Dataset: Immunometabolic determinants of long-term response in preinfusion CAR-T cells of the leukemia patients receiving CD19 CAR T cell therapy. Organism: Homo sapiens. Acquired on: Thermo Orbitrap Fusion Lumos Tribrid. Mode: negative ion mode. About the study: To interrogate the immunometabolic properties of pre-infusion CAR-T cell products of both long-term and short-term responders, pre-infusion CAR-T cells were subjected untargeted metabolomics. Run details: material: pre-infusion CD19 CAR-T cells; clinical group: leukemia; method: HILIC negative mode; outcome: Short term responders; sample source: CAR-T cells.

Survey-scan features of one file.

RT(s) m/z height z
327 268.0707 3.2e4 -
330 129.0195 3.1e5 -
331 136.9912 8.8e4 -
331 94.9806 2.4e5 -
332 157.0256 4.9e4 -
332 197.0128 3.9e4 -
333 140.9759 3.2e5 -
333 202.0895 1.7e5 -
333 125.9465 1.2e5 -
333 106.9229 6.0e4 -
333 174.0458 3.9e4 -
333 462.9893 3.2e4 -
333 176.0429 3.1e4 -
333 356.9829 2.9e4 -
333 248.9795 2.9e4 -
333 144.9919 4.4e4 -
333 170.0459 4.0e4 -
334 87.9727 2.6e5 -
334 89.9697 1.9e5 -
334 74.9402 5.4e4 -
334 89.0075 3.8e4 -
334 168.9895 3.0e4 -
335 161.0456 1.7e5 1
335 114.0027 4.1e4 -
335 143.0359 9.6e4 -
335 108.9199 6.4e4 -
335 96.9876 5.9e4 -
335 144.0303 5.3e4 -
335 288.7784 3.9e4 -
336 202.0901 2.4e5 -
336 195.9764 1.6e5 -
336 94.9906 1.6e5 -
336 105.0194 1.4e5 -
336 123.9494 1.2e5 -
336 193.9793 1.1e5 -
336 120.0383 9.8e4 -
336 144.9700 9.4e4 -
336 133.0521 8.6e4 -
336 199.0364 7.1e4 -
336 94.9950 5.7e4 -
336 162.9825 5.6e4 -
336 159.0300 5.2e4 -
336 132.0303 3.4e4 -
336 202.1099 3.1e4 -
336 91.9668 2.9e4 -
337 142.9730 3.1e5 -
337 77.0546 1.5e5 -
337 120.0605 1.3e5 -
337 142.0510 1.0e5 -
337 106.0777 8.9e4 -
337 173.0819 8.6e4 -
337 150.0675 7.1e4 -
337 156.0303 6.9e4 -
337 197.9735 6.7e4 -
337 152.1170 5.7e4 -
337 74.0247 5.1e4 -
337 132.9544 4.7e4 -
337 134.0362 3.7e4 -
337 301.9827 2.9e4 -
337 130.0510 8.6e4 -
337 100.0405 3.0e4 -
338 130.9574 1.1e5 -
338 187.0977 8.2e4 -
338 277.1443 3.5e4 -
338 104.0100 3.1e4 -
339 103.0038 1.9e5 -
339 150.0422 1.9e5 -
339 186.0189 3.7e4 -
340 116.0254 2.2e5 1
340 202.0557 1.0e5 -
340 297.8691 8.1e4 -
340 219.8552 7.7e4 -
340 221.8523 6.3e4 -
341 241.9025 1.8e5 -
341 132.9003 1.8e5 -
341 96.9697 1.6e5 -
341 108.9020 1.6e5 -
341 370.8689 1.1e5 -
341 364.8893 1.0e5 1
341 78.9591 9.1e4 -
341 146.8668 5.2e4 -
341 144.8698 5.2e4 -
341 442.8668 3.7e4 -
341 132.9464 3.4e4 -
341 363.0702 3.3e4 -
341 173.8426 3.2e4 -
341 135.9451 2.6e5 -
341 239.9054 2.6e5 -
341 174.8396 2.5e5 -
341 194.9061 2.4e5 -
341 172.8425 2.3e5 -
341 193.8157 1.6e5 -
341 96.9221 1.2e5 -
341 137.9406 1.2e5 -
341 110.8991 9.5e4 -
341 154.8688 9.4e4 -
341 156.8659 7.2e4 -
341 176.8367 6.4e4 -
341 173.0455 6.0e4 -
341 196.8116 5.8e4 -
